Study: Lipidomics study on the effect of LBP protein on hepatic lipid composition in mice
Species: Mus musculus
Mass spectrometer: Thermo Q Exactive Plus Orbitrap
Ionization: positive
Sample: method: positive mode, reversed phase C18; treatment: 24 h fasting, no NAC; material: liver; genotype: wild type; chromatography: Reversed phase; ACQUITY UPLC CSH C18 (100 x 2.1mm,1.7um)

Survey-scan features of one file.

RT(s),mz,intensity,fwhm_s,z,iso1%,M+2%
739,684.569,4.4e6,7,1,50,-
739,804.692,4.0e6,6,-,-,-
739,610.592,2.4e6,6,1,46,-
739,1452.251,1.9e6,4,1,73,-
739,676.586,1.5e6,9,-,-,-
739,1209.807,1.3e6,25,-,-,-
739,794.606,1.2e6,6,-,-,-
740,806.646,1.3e7,7,1,47,13
740,688.585,5.6e6,9,1,50,-
741,1288.184,3.6e6,6,1,70,-
741,876.682,2.9e6,11,1,65,-
741,1266.200,2.6e6,5,1,95,41
741,852.682,1.7e6,8,1,73,-
743,721.717,6.2e6,5,1,50,-
743,707.701,4.2e6,5,1,64,-
743,664.633,3.1e6,5,-,-,-
743,1262.168,2.6e6,6,1,68,-
743,902.814,1.7e6,18,-,-,-
743,665.658,1.6e6,7,-,-,-
743,693.683,1.4e6,8,-,-,-
743,1241.189,1.2e6,13,1,49,-
743,598.559,1.2e6,6,-,-,-
743,678.649,1.1e6,5,-,-,-
743,765.575,9.7e5,14,-,-,-
744,668.653,7.8e6,6,1,48,11
744,804.646,1.6e6,6,1,67,-
744,800.651,1.0e6,10,-,-,-
745,669.543,9.5e6,6,1,47,-
745,690.602,6.2e6,18,1,49,-
745,849.681,2.6e6,10,-,-,-
745,928.757,2.3e6,18,-,-,-
745,685.516,2.1e6,5,1,53,-
745,982.715,1.5e6,5,-,-,-
745,695.557,1.2e6,11,-,-,-
745,955.778,1.0e6,8,1,96,-
746,960.732,1.2e7,6,1,54,18
746,926.743,3.3e6,15,1,63,-
746,858.637,2.7e6,5,-,-,-
746,742.597,2.6e6,5,1,41,-
746,830.661,1.5e6,13,1,51,-
746,930.769,1.0e6,19,-,-,-
747,743.705,2.8e6,6,1,44,-
747,1074.772,9.8e5,9,1,72,-
749,200.674,3.4e6,8,-,-,-
749,301.225,1.4e6,9,-,-,-
749,1614.353,1.4e6,5,-,-,-
750,1602.359,1.8e7,6,1,117,62
750,200.418,1.3e7,8,2,13,-
750,676.586,7.3e6,6,1,38,9
750,200.424,6.8e6,8,-,-,-
750,200.668,6.4e6,8,-,-,-
750,1624.341,2.2e6,5,1,126,66
750,1624.842,1.6e6,5,2,171,-
750,802.102,1.6e6,8,1,53,-
750,1223.999,1.5e6,6,2,116,-
750,801.287,1.0e6,8,-,-,-
751,839.638,5.8e6,9,1,56,21
751,626.571,5.1e6,6,1,40,-
751,832.620,3.3e6,8,1,43,-
751,1432.198,1.1e6,6,1,126,-
752,808.620,2.8e6,6,-,-,-
752,880.676,1.9e6,6,1,64,-
752,831.694,1.3e6,10,-,-,-
754,776.652,8.7e6,8,1,53,24
754,631.527,1.8e6,6,1,42,-
754,1177.826,1.4e6,5,1,74,35
754,891.649,1.1e6,11,-,-,-
754,1458.219,1.0e6,5,-,-,-
755,652.587,1.3e7,6,1,45,11
755,657.542,5.3e6,5,-,-,-
755,878.698,4.6e6,8,1,53,-
755,716.618,4.5e6,14,1,49,-
755,672.593,3.1e6,8,1,47,-
755,622.613,2.6e6,6,1,40,-
755,655.567,1.6e6,5,1,45,-
755,976.759,1.5e6,14,1,70,-
755,832.698,1.3e6,9,-,-,-
755,673.515,1.2e6,6,1,46,-
755,677.548,1.1e6,6,-,-,-
755,659.545,1.1e6,28,-,-,-
756,860.269,3.7e6,7,1,66,65
756,859.250,2.3e6,6,-,-,-
756,608.597,1.5e6,6,-,-,-
756,653.548,1.1e6,5,-,-,-
757,596.597,9.9e6,6,1,42,9
757,648.592,2.4e6,6,1,51,-
757,618.579,2.2e6,5,1,38,-
757,631.564,1.8e6,6,1,47,-
757,643.526,1.3e6,10,1,44,-
757,213.163,1.1e6,6,-,-,-
757,549.466,1.0e6,5,-,-,-
759,740.617,3.4e6,6,1,49,-
759,674.606,1.8e6,6,1,56,-
759,641.511,1.2e6,17,-,-,-
760,666.639,1.6e7,6,1,47,10
760,852.682,7.1e6,6,1,50,-
760,714.603,7.0e6,6,1,49,-
760,688.620,3.1e6,5,1,53,-
760,719.558,2.1e6,6,1,58,-
760,596.543,1.5e6,5,1,43,-
760,742.633,1.0e6,8,1,48,-
761,680.582,3.2e6,6,1,50,-
761,798.680,2.5e6,6,1,55,-
761,678.603,1.8e6,8,1,45,27
761,708.613,1.5e6,5,1,40,-
761,721.573,1.2e6,8,1,47,-
763,690.602,1.7e7,8,1,50,13
763,648.628,7.7e6,6,1,47,12
763,695.558,4.7e6,6,1,42,9
763,1290.199,3.1e6,5,1,88,-
763,810.636,2.6e6,6,1,56,-
763,707.702,1.8e6,6,1,45,-
763,718.632,1.8e6,8,1,52,-
763,759.638,1.7e6,6,-,-,-
763,673.573,1.7e6,6,1,31,-
763,786.682,1.1e6,5,-,-,-
764,652.587,1.3e7,7,1,41,11
764,640.623,8.0e6,5,1,45,10
764,735.733,7.7e6,6,1,50,15
764,721.717,5.4e6,6,1,53,15
764,678.650,3.1e6,6,-,-,-
764,679.673,2.8e6,5,1,56,-
764,918.693,2.7e6,8,1,63,-
764,732.615,2.3e6,7,1,51,-
764,672.568,2.1e6,6,-,-,-
764,692.665,1.8e6,6,-,-,-
764,856.674,1.8e6,8,1,54,-
764,760.642,1.8e6,7,1,46,-
764,904.828,1.2e6,44,1,54,-
764,903.818,9.9e5,54,-,-,-
765,706.598,2.2e6,8,1,49,-
765,834.636,1.9e6,9,1,63,-
765,734.628,1.4e6,8,1,45,-
766,709.717,5.3e6,6,1,48,13
766,695.702,3.6e6,6,1,48,-
766,744.591,3.5e6,6,1,59,-
766,758.605,3.4e6,10,1,37,-
766,1264.184,1.7e6,5,1,82,38
768,630.579,1.5e7,6,1,45,11
768,692.582,8.9e6,5,1,45,10
768,720.613,5.2e6,5,1,50,-
768,267.210,4.6e6,5,1,23,-
768,652.634,2.6e6,7,1,20,-
768,1238.168,2.4e6,5,1,93,-
768,697.536,1.7e6,5,-,-,-
768,854.694,1.6e6,18,1,58,-
768,954.772,1.3e6,36,-,-,-
768,681.686,1.2e6,6,1,61,-
768,653.656,1.1e6,6,1,53,-
768,762.659,1.1e6,6,1,59,-
769,772.646,1.2e6,8,1,62,-
769,932.787,1.1e6,19,1,53,29
770,660.628,3.0e6,6,1,54,-
770,682.609,9.7e5,7,-,-,-
772,631.493,1.3e7,7,1,42,9
772,820.662,9.2e6,7,1,51,16
772,718.597,8.5e6,7,1,51,-
772,844.678,6.6e6,12,1,60,16
772,830.707,5.2e6,6,1,54,20
772,808.621,3.8e6,7,1,55,-
772,746.629,2.9e6,8,1,57,19
772,676.551,2.9e6,6,1,50,-
772,653.475,2.6e6,7,1,42,-
772,764.572,1.7e6,26,-,-,-
772,723.552,1.3e6,6,1,42,-
772,901.802,1.1e6,26,-,-,-
773,780.669,8.4e6,6,1,48,12
773,828.681,4.9e6,6,1,46,-
773,255.210,2.3e6,6,-,-,-
773,825.681,1.7e6,6,-,-,-
774,735.733,4.8e6,5,1,49,-
774,721.717,3.1e6,6,1,62,-
774,274.273,1.7e6,25,1,21,-
774,679.672,1.4e6,6,-,-,-
774,756.614,1.4e6,6,1,57,-
774,648.525,1.3e6,5,-,-,-
774,648.410,1.3e6,5,-,-,-
774,707.702,1.2e6,6,-,-,-
774,946.769,1.1e6,16,1,74,-
774,1045.792,9.9e5,7,1,91,-
775,841.714,1.6e7,6,1,51,17
775,818.661,6.7e6,7,1,53,-
775,760.620,3.2e6,7,1,53,-
775,1253.131,2.6e6,5,-,-,-
775,870.692,2.3e6,7,1,48,-
775,678.651,1.7e6,6,-,-,-
775,674.607,1.7e6,5,-,-,-
775,672.569,1.6e6,6,1,51,-
775,734.606,1.6e6,5,1,46,-
775,1026.773,1.6e6,8,1,66,83
775,603.532,1.4e6,6,-,-,-
775,765.575,1.1e6,26,-,-,-
775,615.496,1.0e6,7,-,-,-
776,579.534,1.6e7,5,1,38,-
776,1216.064,1.1e7,5,1,76,31
776,635.501,4.6e6,5,1,35,-
776,996.731,4.4e6,5,-,-,-
776,956.737,2.9e6,5,-,-,-
776,904.757,2.7e6,8,1,56,-
776,952.759,2.6e6,12,1,68,-
